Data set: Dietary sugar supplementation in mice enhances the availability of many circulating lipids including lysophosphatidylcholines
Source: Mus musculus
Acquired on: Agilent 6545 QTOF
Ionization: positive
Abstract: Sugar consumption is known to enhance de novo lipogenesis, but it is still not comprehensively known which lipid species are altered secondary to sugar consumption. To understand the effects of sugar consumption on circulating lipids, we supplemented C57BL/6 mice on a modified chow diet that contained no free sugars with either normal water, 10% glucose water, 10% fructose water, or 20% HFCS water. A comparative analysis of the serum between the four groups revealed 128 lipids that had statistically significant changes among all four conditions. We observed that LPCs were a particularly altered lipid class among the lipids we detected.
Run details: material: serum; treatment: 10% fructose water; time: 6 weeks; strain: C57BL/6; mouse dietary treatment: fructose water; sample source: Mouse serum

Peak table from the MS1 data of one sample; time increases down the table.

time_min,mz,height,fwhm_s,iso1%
4.65,456.2,4.8e2,7,-
4.65,995.5,4.0e2,2,-
4.65,1474.7,3.3e2,3,-
4.66,655.3,1.5e3,9,34
4.66,573.4,1.3e3,11,-
4.67,534.3,7.1e2,11,-
4.67,293.3,3.1e2,6,-
4.69,283.3,7.1e2,14,-
4.70,1084.7,7.8e2,9,-
4.71,551.3,1.1e3,12,44
4.71,279.3,7.3e2,2,-
4.71,570.4,1.3e3,8,37
4.72,529.3,1.1e3,11,-
4.72,1078.8,3.3e2,9,-
4.72,390.9,2.9e2,3,-
4.73,529.4,4.7e2,9,-
4.75,400.3,6.5e2,8,-
4.76,1040.6,1.2e3,11,62
4.76,1166.7,3.9e2,10,-
4.76,1342.7,3.6e2,11,-
4.76,588.8,2.8e2,4,-
4.77,283.3,6.9e2,5,-
4.77,936.6,3.1e2,6,-
4.78,557.4,8.6e2,15,-
4.78,313.3,5.5e2,5,-
4.78,507.8,4.5e2,11,-
4.78,782.0,3.2e2,5,-
4.79,454.3,1.1e3,5,39
4.79,529.8,6.5e2,13,-
4.80,596.4,4.2e2,7,-
4.80,814.8,3.9e2,16,-
4.80,214.9,3.2e2,2,-
4.81,997.6,9.4e2,10,42
4.81,591.4,1.1e3,9,25
4.82,892.5,4.7e2,18,-
4.83,996.6,1.4e3,13,-
4.83,507.3,6.7e2,15,-
4.83,390.9,3.7e2,5,-
4.83,563.6,3.3e2,3,-
4.83,990.7,3.1e2,21,-
4.84,748.8,1.1e3,22,-
4.85,425.2,3.7e2,7,-
4.85,329.2,3.0e2,4,-
4.86,327.2,4.4e2,8,-
4.87,469.4,8.5e2,15,-
4.88,501.4,3.4e2,5,-
4.93,425.4,4.2e2,4,-
4.94,694.3,1.3e3,7,29
4.94,513.4,6.5e2,5,-
4.94,544.3,4.9e2,7,-
4.95,499.3,1.6e3,3,-
4.95,478.3,6.2e2,8,-
4.96,910.6,4.8e2,12,-
4.97,716.4,3.9e2,32,-
4.98,1276.7,3.1e2,4,-
5.00,814.8,3.1e2,10,-
5.02,546.4,9.1e2,7,-
5.02,572.4,3.3e2,3,-
5.03,909.6,1.2e3,11,-
5.03,638.8,4.0e2,16,-
5.04,407.3,4.3e2,8,-
5.05,429.3,3.3e2,12,-
5.05,321.2,4.7e2,7,-
5.07,1276.7,3.3e2,5,-
5.07,501.4,3.1e2,4,-
5.08,458.3,1.3e3,9,-
5.08,284.3,4.2e2,9,-
5.10,239.1,6.0e2,17,-
5.10,1518.6,3.3e2,3,-
5.10,459.4,4.8e2,8,-
5.10,588.8,3.6e2,14,-
5.10,572.4,3.4e2,7,-
5.12,580.4,1.5e3,10,33
5.12,425.4,5.2e2,11,-
5.12,528.4,3.5e2,9,-
5.13,286.3,4.9e2,13,-
5.13,414.3,4.6e2,8,-
5.13,563.6,4.4e2,21,-
5.15,546.4,1.8e3,8,32
5.15,257.3,4.7e2,11,-
5.15,746.6,3.8e2,18,-
5.16,821.5,1.1e3,11,-
5.16,195.1,5.8e2,15,-
5.17,748.8,1.1e3,14,-
5.17,476.3,5.9e2,7,-
5.17,804.5,4.9e2,306,-
5.18,380.3,1.1e3,15,-
5.18,427.4,7.7e2,10,-
5.18,892.5,4.0e2,41,-
5.19,652.2,4.4e2,7,-
5.20,363.3,5.7e2,16,-
5.20,313.3,5.3e2,7,-
5.20,450.4,3.3e2,7,-
5.20,822.5,4.1e2,7,-
5.20,902.8,2.8e2,3,-
5.21,688.5,4.9e2,8,-
5.21,990.7,3.8e2,16,-
5.21,484.4,3.1e2,28,-
5.22,528.4,3.4e2,4,-
5.23,594.4,1.0e3,12,-
5.23,312.3,8.2e2,8,-
5.23,848.5,4.4e2,127,-
5.25,412.9,4.0e2,45,-
5.25,702.5,8.1e2,21,41
5.25,482.3,4.8e2,7,-
5.25,319.3,3.3e2,5,-
5.27,644.5,6.9e2,9,-
5.28,595.4,4.6e2,16,-
5.29,521.3,3.3e2,7,-
5.31,776.5,1.6e3,11,53
5.31,299.3,6.4e2,14,-
5.31,253.3,5.6e2,9,-
5.32,572.4,5.4e2,9,-
5.33,660.5,2.9e2,7,-
5.34,151.1,3.9e2,7,-
5.34,703.5,3.4e2,6,-
5.34,658.5,1.4e3,26,-
5.35,720.3,7.5e2,8,-
5.36,525.4,1.1e3,7,-
5.37,600.5,7.7e2,13,-
5.39,544.3,1.7e3,8,37
5.39,732.4,1.3e3,11,56
5.39,184.1,8.4e2,9,-
5.39,1166.7,2.9e2,2,-
5.40,412.4,5.3e2,5,-
5.40,294.3,3.0e2,7,-
5.41,390.9,2.9e2,6,-
5.43,557.4,4.2e2,5,-
5.44,293.3,1.4e3,8,-
5.44,659.5,5.8e2,22,-
5.44,1342.7,2.9e2,6,-
5.44,283.3,1.1e3,15,-
5.44,615.5,7.8e2,22,-
5.45,528.4,3.9e2,30,-
5.46,748.8,8.6e2,2,-
5.46,902.8,3.9e2,22,-
5.48,556.4,1.1e3,9,-
5.48,990.7,4.0e2,8,-
5.49,688.4,8.8e2,11,47
5.49,571.5,9.1e2,23,-
5.49,936.6,3.1e2,10,-
5.50,1166.7,3.6e2,5,-
5.51,279.3,4.7e2,9,-
5.53,513.4,3.5e2,8,-
5.54,588.8,3.3e2,18,-
5.56,283.3,1.2e3,7,-
5.56,484.4,2.9e2,4,-
5.59,748.8,9.0e2,5,-
5.59,864.5,3.2e2,10,-
5.60,512.4,1.2e3,11,-
5.60,328.4,1.0e3,11,-
5.60,644.4,5.1e2,11,-
5.60,263.2,3.5e2,7,-
5.61,322.2,5.0e2,8,-
5.61,672.4,3.0e2,5,-
5.62,299.3,5.0e2,8,-
5.63,620.4,2.7e2,4,-
5.64,480.3,1.2e3,9,37
5.65,283.3,1.4e3,13,-
5.65,1166.7,3.6e2,26,-
5.66,214.9,3.6e2,12,-
5.66,908.6,2.9e2,9,-
5.68,469.4,3.8e2,7,-
5.68,480.3,3.3e2,5,-
5.68,616.5,3.1e2,15,-
5.69,462.8,3.1e2,3,-
5.70,515.4,3.5e2,12,-
5.71,468.4,1.1e3,12,-
5.72,748.8,9.5e2,7,-
5.73,556.4,5.8e2,7,-
5.75,510.4,5.9e2,9,-
5.75,820.5,3.5e2,6,-
5.75,588.8,3.5e2,10,-
5.76,748.8,9.9e2,22,-
5.78,336.3,4.6e2,8,-
5.79,314.2,8.7e2,7,-
5.80,424.4,8.9e2,10,26
5.81,294.3,3.1e2,5,-
5.82,286.3,6.4e2,6,-
5.82,322.2,5.2e2,8,-
5.82,440.4,2.8e2,3,-
5.83,465.4,4.0e2,19,-
5.83,672.4,3.8e2,13,-
5.83,293.3,1.3e3,8,-
5.83,484.4,3.4e2,15,-
5.84,283.3,1.2e3,3,-
5.84,548.4,9.1e2,8,-
5.84,299.3,4.3e2,7,-
5.85,281.2,1.6e3,7,-
5.85,421.4,6.1e2,21,-
5.85,512.4,5.8e2,10,-
5.85,462.8,3.2e2,2,-
5.86,195.1,3.4e2,6,-
5.87,760.5,5.0e2,308,-
5.87,660.5,3.2e2,5,-
5.88,438.4,1.9e3,16,-
5.88,1298.7,4.7e2,19,-
5.88,443.3,4.0e2,19,-
5.88,902.8,3.2e2,4,-
5.88,820.5,3.9e2,8,-
